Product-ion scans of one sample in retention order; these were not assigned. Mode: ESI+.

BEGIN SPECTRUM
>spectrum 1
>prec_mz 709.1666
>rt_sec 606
peak_mz | Int. %
184.0747 | 100
185.0797 | 24
186.0768 | 10
265.2510 | 3
342.2984 | 3
564.5369 | 3
705.5931 | 5
706.5873 | 3
707.1709 | 11
709.1667 | 7
END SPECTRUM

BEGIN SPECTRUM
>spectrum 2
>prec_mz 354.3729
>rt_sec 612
peak_mz | Int. %
103.1025 | 9
110.0965 | 8
111.1194 | 6
144.1372 | 13
200.2005 | 6
226.1362 | 8
229.1286 | 6
284.2933 | 100
285.2986 | 12
354.3702 | 77
END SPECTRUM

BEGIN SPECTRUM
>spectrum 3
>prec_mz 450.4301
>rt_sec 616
peak_mz | Int. %
102.0934 | 25
154.1243 | 8
227.1033 | 9
301.1481 | 7
309.2133 | 7
311.2951 | 52
312.2979 | 16
319.2196 | 8
368.3532 | 100
369.3576 | 23
END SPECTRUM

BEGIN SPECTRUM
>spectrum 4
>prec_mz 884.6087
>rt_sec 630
peak_mz | Int. %
99.0462 | 6
184.0708 | 14
186.0703 | 5
292.0401 | 3
561.5314 | 3
601.2946 | 3
605.3281 | 3
746.5049 | 5
882.7324 | 3
884.6049 | 100
END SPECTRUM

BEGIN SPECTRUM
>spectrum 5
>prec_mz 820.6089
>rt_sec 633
peak_mz | Int. %
86.0981 | 4
184.0742 | 100
185.0738 | 7
676.6279 | 3
759.5320 | 12
761.5418 | 5
762.5527 | 7
763.5623 | 4
818.6103 | 12
820.6193 | 7
END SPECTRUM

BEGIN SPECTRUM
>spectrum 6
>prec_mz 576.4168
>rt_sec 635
peak_mz | Int. %
307.1086 | 38
363.1705 | 100
364.1679 | 9
419.2323 | 62
420.2260 | 14
475.2892 | 8
476.2938 | 14
573.4971 | 17
573.5371 | 13
574.4990 | 15
END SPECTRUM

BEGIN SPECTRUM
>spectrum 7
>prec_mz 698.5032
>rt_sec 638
peak_mz | Int. %
123.0804 | 12
184.0719 | 32
265.2543 | 12
267.2858 | 9
280.2689 | 9
337.2807 | 20
339.2907 | 100
355.0695 | 9
364.2628 | 27
561.5253 | 11
END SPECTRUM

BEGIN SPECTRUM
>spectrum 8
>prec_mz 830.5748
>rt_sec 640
peak_mz | Int. %
146.9857 | 23
164.0115 | 19
184.0752 | 100
185.0783 | 21
647.4972 | 31
771.4992 | 23
772.5128 | 23
773.5252 | 11
827.6663 | 14
830.5710 | 57
END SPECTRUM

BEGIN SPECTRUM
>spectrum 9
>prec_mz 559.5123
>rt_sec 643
peak_mz | Int. %
99.0481 | 4
163.1114 | 5
256.2661 | 4
299.0590 | 5
335.1413 | 5
447.2784 | 7
448.2594 | 5
503.3438 | 9
540.9535 | 4
559.5154 | 100
END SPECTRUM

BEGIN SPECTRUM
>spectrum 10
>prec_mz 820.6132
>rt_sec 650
peak_mz | Int. %
146.9831 | 15
165.0038 | 6
184.0745 | 100
185.0800 | 10
393.3279 | 5
577.5125 | 5
760.5330 | 5
761.5530 | 5
818.5972 | 7
820.6141 | 12
END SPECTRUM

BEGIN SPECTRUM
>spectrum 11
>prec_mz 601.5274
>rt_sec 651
peak_mz | Int. %
109.0648 | 5
109.0985 | 5
132.1050 | 5
211.2070 | 5
231.2066 | 6
557.4878 | 6
558.4911 | 6
559.5020 | 5
599.4575 | 5
601.5259 | 100
END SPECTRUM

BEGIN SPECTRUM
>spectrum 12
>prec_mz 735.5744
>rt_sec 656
peak_mz | Int. %
93.0694 | 4
184.0728 | 100
185.0763 | 16
186.0726 | 4
199.0273 | 4
253.0770 | 5
307.1850 | 4
339.2975 | 6
590.5381 | 5
733.5001 | 5
END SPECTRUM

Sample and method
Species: Homo sapiens
MS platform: maXis
Material: sputum
Method: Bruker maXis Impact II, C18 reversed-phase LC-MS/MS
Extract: ethyl acetate and methanol
Clinical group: cystic fibrosis
Data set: Longitudinal CF Sputum Samples
